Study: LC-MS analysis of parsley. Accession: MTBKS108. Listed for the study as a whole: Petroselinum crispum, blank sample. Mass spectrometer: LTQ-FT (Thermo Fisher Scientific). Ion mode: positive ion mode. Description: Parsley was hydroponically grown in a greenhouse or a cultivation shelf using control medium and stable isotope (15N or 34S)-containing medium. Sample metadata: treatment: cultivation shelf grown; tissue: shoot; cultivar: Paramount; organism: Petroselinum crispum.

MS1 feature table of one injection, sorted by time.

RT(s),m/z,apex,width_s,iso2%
739,413.105,7.0e4,13,7
739,411.090,4.1e4,16,10
739,389.123,1.8e4,18,-
739,581.557,1.7e4,10,-
739,843.091,1.6e4,89,-
739,552.480,1.5e4,19,-
741,443.116,3.9e4,15,-
741,580.129,3.7e4,15,-
741,757.236,3.2e4,11,-
741,478.176,2.9e4,13,-
741,755.220,2.7e4,15,-
741,575.158,2.0e4,11,-
741,742.182,1.9e4,11,-
741,613.852,1.7e4,13,-
741,581.547,1.5e4,13,-
743,725.211,1.3e5,11,6
743,689.270,1.1e5,15,-
743,545.148,6.3e4,11,-
743,281.063,5.4e4,20,-
743,362.166,4.1e4,15,-
743,740.166,1.8e4,15,-
743,917.273,1.5e4,11,-
745,441.100,4.5e4,17,-
745,669.245,3.6e4,13,-
745,705.185,3.3e4,10,-
745,723.195,3.1e4,15,20
745,638.214,2.0e4,15,-
745,462.131,1.9e4,13,-
745,866.335,1.8e4,15,-
745,1026.372,1.6e4,13,-
747,667.228,8.8e4,10,-
747,885.247,8.1e4,15,-
747,649.218,4.3e4,13,-
747,219.027,3.0e4,21,-
747,487.166,2.4e4,15,-
747,528.089,1.8e4,10,-
747,343.123,1.7e4,13,-
749,505.176,3.6e4,15,14
751,249.037,3.4e4,26,-
753,657.244,4.2e4,11,-
755,659.260,3.6e4,11,-
755,857.252,2.7e4,11,-
755,275.124,2.3e4,11,-
755,462.182,2.2e4,13,-
755,315.129,2.0e4,16,-
758,629.250,1.7e4,14,-
760,1189.433,9.2e4,14,14
760,1043.377,2.5e4,16,-
760,645.128,2.4e4,21,-
760,1227.392,1.9e4,14,23
765,323.074,5.7e4,12,4
765,330.140,1.8e4,10,-
767,693.186,6.5e4,9,-
767,482.032,2.5e4,7,-
767,594.262,2.2e4,14,-
770,783.219,1.1e5,9,-
770,885.251,7.2e4,13,8
770,738.154,5.7e4,9,-
770,513.123,4.4e4,9,-
770,519.179,3.3e4,9,-
770,712.201,2.4e4,8,-
770,295.103,2.1e4,15,-
770,476.162,1.7e4,11,-
770,541.143,1.5e4,6,-
772,545.132,6.4e4,13,-
772,381.064,2.1e4,10,-
772,1048.310,2.0e4,10,-
772,446.188,1.9e4,13,-
772,609.225,1.6e4,10,-
772,457.157,1.5e4,12,-
774,423.091,1.7e4,25,-
774,1209.362,1.6e4,29,-
776,685.242,1.0e5,20,6
776,849.230,5.3e4,23,-
776,523.188,3.2e4,23,-
776,1011.285,2.2e4,20,-
778,307.103,4.5e4,18,-
778,847.296,2.3e4,18,-
778,416.177,2.2e4,20,-
778,271.082,1.8e4,16,-
780,381.072,8.2e4,31,8
780,973.328,4.6e4,14,12
780,381.086,4.4e4,29,108
780,325.102,2.6e4,18,-
780,365.106,2.4e4,33,-
782,458.177,3.9e4,14,-
782,829.285,3.3e4,16,11
782,487.155,3.2e4,18,-
782,361.135,2.2e4,16,-
782,613.846,1.7e4,16,-
782,581.540,1.6e4,14,-
784,342.140,1.2e5,18,-
784,707.224,2.1e4,37,-
786,666.247,4.9e4,20,-
788,867.240,1.2e5,27,-
788,684.258,8.4e4,25,5
788,1029.296,4.2e4,25,-
788,469.190,2.5e4,11,-
788,846.312,2.0e4,27,-
790,702.268,1.3e5,35,-
790,1047.305,6.8e4,17,-
790,593.194,3.6e4,15,-
790,1026.377,1.7e4,29,-
790,864.322,1.6e4,38,-
792,594.261,1.1e5,11,-
792,1065.314,8.0e4,19,13
794,252.145,5.1e4,13,-
794,1044.384,2.6e4,30,13
794,723.169,2.0e4,56,-
796,783.218,7.5e4,17,-
796,712.199,5.1e4,28,-
796,193.071,4.7e4,6,-
799,738.151,1.2e5,24,4
799,883.257,4.6e4,19,-
799,900.206,2.5e4,17,9
799,1054.318,1.7e4,17,-
801,541.141,3.7e4,33,-
803,391.142,1.7e4,15,-
803,351.069,1.6e4,20,-
805,231.027,3.7e4,15,-
805,487.120,1.8e4,15,-
805,291.048,1.7e4,17,-
807,630.108,1.1e5,13,2
807,588.098,6.7e4,20,4
807,1043.377,1.7e4,17,-
809,601.156,2.2e4,13,-
809,264.020,1.6e4,11,-
809,645.127,1.5e4,15,-
811,1027.382,2.0e4,16,13
811,725.234,1.6e4,14,-
814,644.088,2.2e4,16,-
816,571.235,2.1e4,14,-
816,576.099,1.9e4,33,-
816,460.202,1.7e4,14,-
816,255.098,1.6e4,14,-
816,342.140,1.5e4,16,-
821,487.070,3.7e4,14,-
821,242.087,2.9e4,23,-
821,744.082,1.9e4,22,-
825,249.037,8.5e4,7,-
825,580.154,4.1e4,11,-
825,256.081,1.7e4,8,-
827,607.117,3.1e4,8,-
827,606.108,3.1e4,8,-
827,307.043,1.8e4,10,-
829,475.074,1.1e5,8,-
829,474.066,7.1e4,6,-
829,385.134,6.4e4,8,-
829,367.100,2.2e4,10,-
829,513.122,2.1e4,17,-
829,228.108,1.9e4,8,-
829,760.298,1.6e4,8,-
831,522.203,1.2e5,6,-
831,256.082,1.0e5,8,-
831,643.147,5.7e4,8,-
831,263.053,4.6e4,6,-
831,622.219,1.9e4,8,-
831,351.069,1.9e4,8,-
831,329.144,1.8e4,6,-
833,645.163,9.4e4,7,-
833,638.214,7.5e4,7,-
833,340.160,5.6e4,7,-
833,683.142,5.6e4,15,-
833,449.187,5.2e4,5,-
833,597.260,5.2e4,5,-
833,418.135,4.8e4,7,-
833,299.134,4.5e4,9,-
833,624.235,3.9e4,5,-
833,368.155,3.7e4,9,-
833,662.214,3.3e4,5,-
833,361.053,3.2e4,15,-
833,739.251,3.0e4,9,-
833,459.209,2.7e4,7,-
833,613.861,2.7e4,24,-
833,316.160,2.5e4,7,-
833,649.968,2.3e4,29,-
833,356.119,2.1e4,7,-
833,475.166,1.9e4,7,-
833,627.176,1.7e4,9,-
833,305.027,1.6e4,15,-
833,777.205,1.5e4,9,-
835,177.039,9.1e4,9,-
835,307.083,8.6e4,9,-
835,428.213,7.8e4,5,-
835,377.048,7.0e4,13,-
835,339.092,6.8e4,13,-
835,328.160,6.2e4,9,-
835,812.259,6.0e4,9,-
835,332.562,5.4e4,7,-
835,468.171,4.1e4,7,-
835,968.250,3.9e4,7,-
835,354.139,3.6e4,9,-
835,425.092,3.5e4,9,-
835,613.876,3.4e4,19,-
835,637.219,3.1e4,7,-
835,552.490,3.0e4,15,-
835,581.568,3.0e4,15,-
835,526.182,2.8e4,15,-
835,690.608,2.8e4,11,-
835,342.176,2.8e4,7,-
835,649.985,2.5e4,11,-
835,353.071,2.5e4,7,-
835,384.150,2.4e4,13,-
835,480.428,2.2e4,21,-
835,446.152,2.0e4,11,-
835,1124.104,2.0e4,13,-
835,502.265,2.0e4,21,-
835,664.094,1.9e4,7,-
835,959.674,1.9e4,13,-
835,263.087,1.9e4,7,-
835,306.118,1.8e4,7,-
835,409.255,1.8e4,11,-
835,1381.155,1.8e4,24,-
835,736.646,1.7e4,17,-
835,1127.624,1.7e4,13,-
835,381.031,1.7e4,21,-
835,1122.351,1.7e4,13,-
835,396.150,1.6e4,7,-
835,789.260,1.6e4,24,-
835,1125.861,1.6e4,13,-
835,441.995,1.5e4,17,-
835,461.187,1.5e4,9,-
837,482.108,9.8e4,11,-
837,414.197,9.1e4,9,-
837,338.145,9.1e4,9,-
837,426.197,9.1e4,7,-
837,366.176,7.9e4,9,-
837,354.176,7.9e4,9,-
837,613.159,7.8e4,9,-
837,416.213,7.5e4,7,-
837,630.181,7.5e4,7,-
837,750.187,6.9e4,5,-
837,456.171,6.2e4,9,-
837,615.175,5.6e4,7,41
837,574.155,5.2e4,7,-
837,307.079,4.7e4,7,-
837,736.207,4.6e4,7,-
837,309.088,3.5e4,11,-
837,517.716,3.3e4,11,-
837,613.867,3.0e4,19,-
837,581.558,2.9e4,17,-
837,964.818,2.9e4,11,-
837,912.276,2.9e4,7,-
837,843.092,2.8e4,13,-
837,962.239,2.8e4,11,-
837,552.480,2.7e4,13,-
837,750.200,2.7e4,15,-
837,562.949,2.7e4,13,-
837,519.210,2.7e4,15,-
837,440.176,2.7e4,7,-
837,294.118,2.7e4,7,-
837,690.598,2.6e4,17,-
837,516.973,2.6e4,11,-
837,470.144,2.6e4,9,-
837,614.737,2.5e4,11,-
837,526.173,2.5e4,17,-
837,649.977,2.5e4,17,-
837,967.411,2.4e4,11,-
837,738.268,2.4e4,9,-
837,478.125,2.4e4,9,-
837,1120.604,2.3e4,11,-
837,612.644,2.3e4,11,-
837,673.219,2.2e4,11,-
837,560.321,2.2e4,11,-
837,562.070,2.2e4,11,-
837,469.175,2.1e4,9,-
837,561.194,2.1e4,11,-
837,747.086,2.1e4,11,-
837,724.286,2.0e4,7,-
837,762.265,2.0e4,7,-
837,480.421,2.0e4,15,-
837,677.017,1.9e4,11,-
837,748.639,1.9e4,13,-
837,481.133,1.9e4,13,-
837,1381.131,1.9e4,13,-
837,675.746,1.9e4,11,-
837,518.462,1.7e4,11,-
837,1046.334,1.7e4,7,-
837,563.831,1.7e4,11,-
837,340.124,1.6e4,9,-
837,455.139,1.6e4,11,-
837,472.202,1.6e4,11,-
837,502.256,1.6e4,13,-
837,518.836,1.6e4,11,-
837,464.176,1.6e4,9,-
837,544.181,1.6e4,7,-
837,736.631,1.5e4,13,-
838,514.213,6.8e4,7,-
838,488.234,6.0e4,9,-
838,390.139,5.2e4,9,-
838,500.234,4.7e4,17,-
838,342.140,3.8e4,11,-
838,546.197,2.4e4,9,-
838,581.550,2.2e4,21,-
838,690.591,2.2e4,20,-
838,193.071,2.1e4,15,-
838,526.168,2.0e4,20,-
838,499.147,1.9e4,11,-
838,507.229,1.5e4,9,-
838,480.414,1.5e4,20,-
840,650.207,1.1e5,16,-
840,356.191,1.0e5,9,-
840,368.191,6.0e4,12,-
840,335.074,5.3e4,18,-
840,477.218,3.6e4,10,-
840,460.203,2.7e4,18,-
840,402.161,2.3e4,14,-
840,183.086,1.6e4,80,-
842,256.129,2.6e4,13,-
842,793.237,1.9e4,13,-
844,277.068,4.1e4,13,-
844,247.022,1.9e4,13,-
846,242.990,4.5e4,7,-
849,751.227,1.5e4,52,-
849,322.970,1.5e4,39,-
852,237.060,7.4e4,12,-
854,322.113,3.7e4,18,-
856,629.100,4.2e4,21,-
856,334.113,2.2e4,16,-
856,592.208,2.0e4,20,-
858,447.017,1.2e5,16,6
858,237.061,1.1e5,14,-
858,805.096,2.8e4,13,8
858,462.980,2.3e4,13,-
858,250.092,1.6e4,13,-
860,601.069,9.4e4,23,2
860,222.061,3.7e4,18,-
863,564.177,2.3e4,21,-
867,344.091,2.0e4,37,-
870,467.048,2.6e4,16,-
870,247.058,2.5e4,7,-
872,531.064,5.6e4,21,4
872,530.057,1.7e4,21,-
874,263.017,2.2e4,25,-
877,397.043,7.3e4,21,2
877,531.101,1.5e4,18,-
881,605.137,1.2e5,16,2
881,407.120,6.1e4,14,-
881,723.195,2.4e4,32,-
884,511.167,5.8e4,14,-
884,407.138,4.9e4,14,-
884,340.109,4.8e4,16,-
884,455.153,3.5e4,16,-
884,511.185,1.9e4,16,-
886,436.170,1.6e4,16,-
888,503.134,2.0e4,20,-
890,388.181,4.5e4,101,-
890,371.155,3.7e4,14,-
893,210.061,5.6e4,9,-
893,573.107,2.2e4,45,-
895,226.129,5.9e4,25,-
895,601.138,3.7e4,45,-
895,588.062,2.2e4,50,-
897,751.136,1.6e4,38,-
899,599.147,1.7e4,41,-
902,307.079,3.4e4,68,-
902,615.125,2.7e4,34,-
902,646.068,2.6e4,38,-
904,437.973,1.3e5,34,8
904,438.981,1.2e5,32,3
904,409.019,1.0e5,36,-
904,210.061,1.0e5,22,-
904,524.102,8.0e4,20,-
904,855.170,5.8e4,36,7
904,617.102,2.2e4,52,-
906,428.089,3.0e4,34,-
906,516.116,2.9e4,29,-
906,645.080,2.2e4,36,24
906,193.034,2.0e4,34,-
908,439.085,3.2e4,57,-
911,420.103,2.2e4,38,-
911,647.054,2.0e4,38,-
913,226.129,6.7e4,13,-
913,617.114,4.9e4,43,4
913,418.156,2.0e4,41,-
913,532.122,1.7e4,41,-
915,531.139,2.8e4,36,-
917,456.052,2.8e4,47,-
922,445.094,2.6e4,57,-
922,524.150,2.6e4,43,-
924,436.123,9.4e4,59,-
924,436.625,2.3e4,57,-
927,418.200,2.2e4,79,-
931,532.184,1.8e4,30,-
931,539.173,1.6e4,28,-
933,226.129,9.4e4,26,-
933,371.155,8.9e4,77,-
933,325.113,3.5e4,88,-
933,209.102,2.2e4,86,-
933,425.087,1.8e4,35,-
936,662.136,1.7e4,45,-
936,423.205,1.7e4,59,-
943,340.611,2.2e4,21,-
945,226.129,8.4e4,51,-
945,533.223,2.4e4,38,-
947,461.161,2.9e4,45,-
947,547.207,2.6e4,38,-
947,439.179,2.6e4,57,-
947,540.218,2.3e4,43,-
950,340.109,1.1e5,47,2
